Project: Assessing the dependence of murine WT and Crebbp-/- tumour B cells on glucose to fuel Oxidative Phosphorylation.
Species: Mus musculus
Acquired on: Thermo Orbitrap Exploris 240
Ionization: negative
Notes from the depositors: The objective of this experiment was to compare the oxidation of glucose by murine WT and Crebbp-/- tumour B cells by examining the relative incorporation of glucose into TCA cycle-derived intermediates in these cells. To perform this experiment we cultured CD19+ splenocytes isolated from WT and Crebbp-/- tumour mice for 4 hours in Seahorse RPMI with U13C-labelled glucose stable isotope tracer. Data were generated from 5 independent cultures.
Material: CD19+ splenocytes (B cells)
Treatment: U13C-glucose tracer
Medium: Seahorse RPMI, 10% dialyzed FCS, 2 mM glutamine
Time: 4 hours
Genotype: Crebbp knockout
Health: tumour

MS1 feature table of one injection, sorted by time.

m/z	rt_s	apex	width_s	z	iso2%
849.796	554	4.6e4	8	-	-
310.053	554	3.9e4	11	-	-
164.072	554	3.3e4	13	-	-
197.895	555	5.5e5	4	-	-
178.884	555	5.0e5	4	-	-
629.896	555	3.2e5	8	-	-
194.900	555	2.7e5	4	-	-
198.893	555	1.3e5	7	-	-
825.850	555	9.5e4	8	-	-
179.884	555	5.6e4	8	-	-
185.112	555	4.8e4	169	-	-
99.028	555	4.7e4	8	-	-
165.021	555	4.7e4	11	-	-
717.343	555	4.5e4	5	-	-
414.867	555	4.5e4	50	-	-
172.062	555	3.5e4	84	-	-
827.293	555	3.4e4	14	-	-
176.998	555	3.1e4	28	-	-
158.925	556	4.9e5	6	-	-
194.951	556	1.3e5	16	-	-
292.934	556	7.3e4	14	-	-
793.798	556	6.4e4	15	-	-
750.733	556	5.6e4	24	-	-
177.940	556	5.1e4	17	-	-
766.332	556	4.8e4	6	-	-
224.028	556	4.0e4	252	-	-
806.753	557	1.4e5	15	-	-
708.776	557	1.1e5	14	-	-
176.941	557	9.7e4	12	-	-
839.364	557	5.5e4	7	-	-
804.329	557	5.3e4	9	-	-
416.850	557	4.9e4	20	-	-
265.148	557	4.4e4	66	-	-
895.919	557	3.2e4	15	-	-
178.940	558	2.1e5	19	-	-
496.863	558	1.5e5	18	-	-
514.828	558	1.2e5	19	-	-
742.333	558	1.1e5	7	-	-
722.778	558	1.0e5	27	-	-
135.019	558	9.2e4	12	-	-
815.319	558	5.8e4	8	-	-
73.231	558	4.5e4	7	-	-
286.010	558	4.4e4	17	-	-
790.276	558	4.3e4	7	-	-
92.022	558	4.1e4	53	-	-
342.998	558	3.7e4	7	-	-
288.997	558	3.2e4	16	-	-
137.024	558	3.1e4	34	-	-
684.831	559	4.2e5	13	-	-
782.808	559	2.4e5	10	-	-
804.791	559	1.5e5	19	-	-
880.785	559	1.0e5	10	-	-
840.310	559	9.4e4	8	-	-
490.881	559	8.1e4	13	-	-
154.051	559	5.1e4	10	-	-
755.801	559	5.1e4	17	-	-
816.301	559	4.5e4	13	-	-
726.768	559	4.5e4	14	-	-
166.016	559	3.8e4	95	-	-
693.344	559	3.4e4	6	-	-
686.835	559	3.1e4	5	-	-
158.925	559	4.8e5	19	-	-
87.009	559	3.2e5	9	-	-
706.814	559	2.7e5	22	-	-
316.869	559	1.5e5	15	-	-
194.941	559	1.5e5	18	-	-
652.756	559	1.3e5	25	-	-
514.819	559	1.0e5	18	-	-
265.043	559	7.6e4	9	-	-
732.722	559	6.1e4	11	-	-
96.983	559	5.4e4	13	-	-
239.060	559	4.6e4	229	-	-
226.929	559	4.4e4	19	-	-
225.044	559	3.5e4	21	-	-
198.077	559	3.2e4	9	-	-
89.024	560	5.3e5	8	-	-
624.800	560	2.4e5	34	-	-
513.822	560	2.1e5	21	-	-
298.858	560	1.7e5	17	-	-
398.886	560	1.4e5	15	-	-
588.858	560	6.7e4	7	-	-
805.772	560	6.3e4	18	-	-
820.756	560	5.8e4	19	-	-
363.019	560	4.3e4	19	-	-
79.957	560	4.0e4	128	-	-
280.848	560	3.6e4	12	-	-
133.051	560	3.4e4	18	-	-
98.974	561	2.9e5	22	-	-
230.991	561	1.5e5	10	-	-
292.914	561	1.2e5	15	-	-
791.322	561	1.1e5	9	-	-
292.912	561	9.7e4	13	-	-
797.942	561	8.7e4	22	-	-
579.803	561	5.3e4	31	-	-
817.744	561	4.9e4	16	-	-
744.811	561	4.9e4	14	-	-
538.819	561	4.8e4	22	-	-
166.066	561	4.7e4	45	-	-
495.866	561	4.4e4	15	-	-
96.957	561	4.3e4	14	-	-
526.834	561	4.1e4	27	-	-
344.978	561	3.9e4	126	-	-
226.007	561	3.4e4	124	-	-
485.069	561	3.2e4	13	-	-
445.053	562	4.0e5	7	1	-
790.375	562	6.5e4	14	-	-
238.977	562	6.2e4	8	-	-
738.984	562	5.2e4	6	-	-
602.991	562	5.1e4	32	-	-
102.028	562	3.8e4	67	-	-
77.016	562	3.1e4	169	-	-
136.024	563	2.3e5	10	-	-
730.759	563	1.3e5	32	-	-
450.070	563	1.2e5	7	-	-
428.856	563	9.9e4	30	-	-
414.886	563	7.1e4	18	-	-
608.823	563	6.4e4	29	-	-
97.974	563	5.8e4	16	-	-
681.769	563	5.0e4	24	-	-
638.166	563	5.0e4	6	-	-
234.968	563	3.8e4	41	-	-
225.025	563	3.8e4	11	-	-
836.960	563	3.7e4	5	-	-
107.050	563	3.2e4	16	-	-
699.965	564	1.4e5	28	-	-
628.792	564	4.7e4	31	-	-
554.779	564	3.6e4	21	-	-
166.041	564	3.4e4	63	-	-
194.956	564	3.3e4	14	-	-
155.046	564	3.3e4	18	-	-
851.336	564	3.1e4	10	-	-
504.011	565	5.0e5	44	-	-
601.988	565	4.4e5	37	-	-
194.942	565	1.5e5	21	-	-
176.931	565	9.3e4	5	-	-
176.941	565	8.1e4	11	-	-
572.789	565	7.7e4	30	-	-
292.934	565	7.5e4	8	-	-
768.756	565	6.6e4	7	-	-
669.797	565	5.8e4	19	-	-
390.894	565	4.5e4	8	-	-
299.044	565	3.3e4	13	-	-
629.773	565	3.1e4	7	-	-
608.836	566	4.6e5	27	-	-
75.009	566	3.9e5	9	-	-
629.135	566	7.9e4	8	-	-
657.824	566	3.8e4	6	-	-
714.797	566	3.1e4	15	-	-
413.871	567	4.9e4	37	-	-
158.046	567	3.2e4	6	-	-
510.846	568	2.5e5	37	1	22
172.001	568	7.1e4	10	-	-
126.031	568	4.7e4	33	-	-
620.806	568	4.6e4	17	-	-
718.785	569	7.8e4	21	-	-
767.773	569	7.0e4	20	-	-
436.828	569	6.9e4	40	-	-
816.762	569	5.8e4	19	-	-
301.023	569	4.2e4	155	-	-
89.024	570	5.6e5	7	-	-
432.856	570	2.3e5	42	-	-
165.058	570	1.0e5	21	-	-
828.735	570	8.0e4	24	-	-
304.992	570	7.6e4	10	-	-
775.757	570	4.3e4	8	-	-
199.134	570	3.6e4	23	-	-
731.740	570	3.3e4	11	-	-
215.092	570	3.0e4	18	-	-
207.015	571	4.6e5	11	1	-
612.803	571	7.2e4	9	-	-
643.944	571	4.7e4	36	-	-
185.046	571	4.4e4	296	-	-
631.798	571	3.6e4	9	-	-
135.030	571	4.9e5	13	1	-
534.805	571	2.8e5	44	-	-
526.823	571	2.1e5	39	-	-
723.910	571	6.2e4	45	-	-
688.771	571	6.0e4	7	-	-
842.737	571	4.5e4	35	-	-
195.997	571	3.9e4	73	-	-
787.729	571	3.7e4	6	-	-
296.056	571	3.1e4	7	-	-
154.087	571	3.0e4	7	-	-
632.782	572	2.4e5	35	-	-
176.941	572	5.9e4	19	-	-
826.772	572	4.8e4	28	-	-
779.746	572	4.4e4	28	-	-
677.780	572	4.4e4	34	-	-
729.775	572	3.9e4	13	-	-
159.030	572	3.4e4	11	-	-
151.040	572	3.3e4	27	-	-
139.015	572	3.3e4	26	-	-
224.093	572	3.2e4	7	-	-
598.786	572	3.1e4	6	-	-
226.929	572	3.0e4	33	-	-
185.093	572	3.0e4	17	-	-
89.024	573	5.6e5	5	-	-
412.870	573	2.7e5	51	-	-
630.819	573	1.8e5	27	-	-
458.853	573	7.3e4	34	-	-
654.764	573	4.9e4	31	-	-
201.123	573	3.6e4	51	-	-
407.038	573	3.4e4	35	-	-
423.161	574	6.8e4	43	-	-
552.803	574	5.6e4	39	-	-
296.895	574	5.2e4	23	-	-
666.757	574	4.9e4	28	-	-
152.986	574	3.3e4	20	-	-
575.081	575	1.6e5	7	-	-
744.760	575	6.2e4	28	-	-
287.539	575	4.4e4	6	-	-
674.062	575	4.4e4	6	-	-
99.028	575	3.0e4	15	-	-
568.058	576	1.6e5	7	1	-
570.064	576	1.5e5	8	-	-
819.925	576	7.9e4	26	-	-
505.015	576	5.1e4	41	-	-
630.805	576	5.0e4	28	-	-
310.053	576	4.4e4	84	-	-
565.048	576	3.5e4	6	-	-
172.993	576	3.4e4	51	-	-
288.997	576	3.0e4	9	-	-
728.796	577	8.5e4	33	-	-
669.045	577	4.6e4	6	-	-
158.046	577	3.4e4	117	-	-
289.115	578	3.9e4	5	-	-
850.718	578	3.4e4	9	-	-
74.033	578	3.4e4	17	-	-
101.024	579	4.9e5	314	-	-
532.841	579	2.0e5	36	-	-
78.959	579	7.3e4	11	-	-
646.782	579	6.8e4	33	-	-
680.787	579	3.5e4	18	-	-
841.906	579	3.1e4	28	-	-
212.093	579	3.0e4	7	-	-
548.805	580	7.2e4	32	-	-
330.879	580	6.5e4	45	-	-
752.740	580	5.9e4	19	-	-
316.910	580	3.6e4	44	-	-
204.051	580	3.3e4	20	-	-
623.971	581	1.3e5	42	-	-
532.828	581	9.7e4	41	-	-
96.973	581	4.3e4	17	-	-
155.045	581	3.0e4	10	-	-
485.069	581	3.0e4	6	-	-
406.034	582	3.1e5	67	-	-
721.948	582	1.0e5	34	-	-
136.991	582	9.7e4	99	-	-
409.145	582	6.6e4	45	-	-
437.177	582	4.0e4	31	-	-
159.030	582	3.4e4	241	-	-
224.093	582	3.0e4	5	-	-
474.813	583	9.8e4	29	-	-
743.930	583	3.9e4	38	-	-
518.820	583	3.8e4	24	-	-
73.030	584	5.5e5	39	-	-
362.051	584	2.1e5	8	-	-
434.864	584	1.6e5	49	-	-
236.984	584	1.1e5	47	-	-
367.067	584	5.8e4	8	-	-
568.780	584	3.7e4	35	-	-
89.024	584	5.3e5	112	-	-
198.918	584	2.5e5	60	-	-
454.838	584	1.4e5	42	-	-
132.030	584	3.2e4	6	-	-
314.893	585	1.4e5	42	-	-
407.008	585	5.6e4	11	-	-
460.028	585	5.0e4	9	-	-
299.044	585	3.9e4	22	-	-
280.910	585	3.1e4	44	-	-
500.972	586	1.7e5	10	-	-
200.986	586	8.3e4	31	-	-
652.801	586	4.1e4	32	-	-
378.886	586	3.5e4	45	-	-
312.860	586	3.2e4	41	-	-
428.847	587	1.8e5	52	-	-
352.890	587	1.5e5	36	-	-
335.879	587	7.3e4	46	-	-
406.005	587	4.5e4	10	-	-
745.892	587	4.5e4	37	-	-
570.787	587	3.7e4	43	-	-
185.112	587	3.6e4	328	-	-
198.992	588	4.3e4	39	-	-
356.999	589	4.0e4	6	-	-
843.869	589	3.2e4	33	-	-
330.870	590	1.5e5	53	-	-
525.993	590	1.5e5	46	-	-
336.876	590	6.6e4	49	-	-
259.022	590	5.2e4	6	-	-
265.043	590	4.7e4	7	-	-
265.033	590	3.5e4	20	-	-
434.852	591	7.5e4	66	-	-
625.949	592	3.9e4	24	-	-
178.884	593	4.3e5	4	-	-
116.929	593	3.2e5	4	-	-
194.901	593	2.7e5	4	-	-
272.883	593	2.3e5	5	-	-
354.838	593	1.9e5	5	-	-
198.893	593	1.5e5	6	-	-
232.902	593	5.2e4	52	-	-
574.797	593	4.3e4	40	-	-
220.900	593	3.8e4	72	-	-
533.978	593	3.1e4	34	-	-
742.068	593	3.1e4	8	-	-
187.996	594	1.8e5	7	-	-
356.861	594	1.1e5	53	-	-
184.986	594	9.0e4	7	-	-
450.829	594	8.1e4	44	-	-
296.869	594	5.9e4	24	-	-
545.968	594	4.5e4	36	-	-
285.973	594	3.4e4	5	-	-
350.901	594	3.3e4	28	-	-
236.903	595	4.2e5	36	-	-
168.981	595	6.5e4	17	-	-
392.857	595	5.0e4	13	-	-
608.982	595	4.2e4	18	-	-
315.880	595	3.5e4	23	-	-
466.001	595	3.3e4	70	-	-
198.077	595	3.2e4	201	-	-
511.005	596	3.3e5	20	1	14
394.846	596	1.8e5	32	-	-
255.913	596	8.5e4	31	-	-
332.891	596	5.6e4	20	-	-
476.820	596	4.1e4	37	-	-
118.999	596	3.0e4	17	-	-
527.970	596	3.0e4	18	-	-
117.056	596	3.0e4	290	-	-
314.880	597	3.5e5	22	-	-
216.916	597	1.0e5	114	-	-
603.966	597	8.6e4	20	-	-
256.910	597	5.8e4	46	-	-
554.823	597	4.5e4	39	-	-
510.002	597	4.0e4	20	-	-
256.917	597	3.8e4	42	-	-
617.122	597	3.0e4	73	-	-
214.883	597	5.6e4	57	-	-
272.924	597	4.4e4	29	-	-
374.847	597	3.7e4	30	-	-
461.160	597	3.5e4	172	-	-
197.895	598	4.4e5	4	-	-
272.883	598	2.7e5	5	-	-
178.884	598	2.4e5	4	-	-
195.906	598	2.0e5	5	-	-
194.901	598	1.8e5	4	-	-
527.958	598	1.7e5	26	1	-
232.893	598	1.2e5	81	-	-
275.872	598	1.0e5	5	-	-
352.852	598	9.8e4	31	-	-
265.984	598	4.0e4	22	-	-
294.906	598	3.7e4	100	-	-
118.952	599	1.5e5	176	-	-
312.891	599	8.2e4	28	-	-
625.933	599	7.4e4	22	-	-
263.475	599	6.5e4	26	-	-
456.846	599	4.5e4	43	-	-
508.998	599	3.5e4	12	-	-
180.952	599	3.2e4	138	-	-
336.888	600	1.7e5	46	-	-
532.975	600	8.3e4	26	-	-
309.061	600	6.4e4	106	-	-
554.811	600	4.3e4	26	-	-
630.951	600	3.0e4	17	-	-
396.854	600	3.0e4	74	-	-
358.887	601	3.1e4	37	-	-
428.016	602	1.5e5	95	-	-
547.975	602	4.5e4	37	-	-
472.811	602	3.5e4	44	-	-
647.916	603	3.5e4	29	-	-
358.869	603	3.4e4	76	-	-
541.958	603	3.1e4	43	-	-
274.872	604	5.3e5	4	-	-
116.929	604	4.0e5	4	-	-
272.883	604	2.9e5	5	-	-
197.895	604	2.7e5	4	-	-
195.906	604	2.1e5	4	-	-
178.884	604	1.4e5	4	-	-
275.872	604	8.4e4	6	-	-
407.028	605	3.9e4	9	-	-
180.981	605	3.6e4	36	-	-
289.068	606	2.2e5	7	-	-
402.011	606	1.2e5	14	-	-
387.035	606	8.5e4	7	-	-
271.057	606	6.8e4	7	-	-
387.044	606	6.3e4	7	-	-
234.926	606	3.6e4	98	-	-
645.953	606	3.5e4	37	-	-
196.933	606	3.3e4	12	-	-
194.928	607	2.3e5	9	-	-
386.035	607	3.7e4	106	-	-
98.967	609	9.8e4	6	-	-
276.895	609	6.0e4	86	-	-
236.023	610	5.7e4	7	-	-
456.834	610	3.2e4	61	-	-
443.981	611	3.5e4	92	-	-
175.947	611	3.1e4	94	-	-
254.103	612	3.2e4	241	-	-
611.145	613	6.0e4	9	-	-
594.095	613	3.5e4	9	-	-
199.061	614	3.0e4	245	-	-
88.988	615	2.1e5	13	-	-
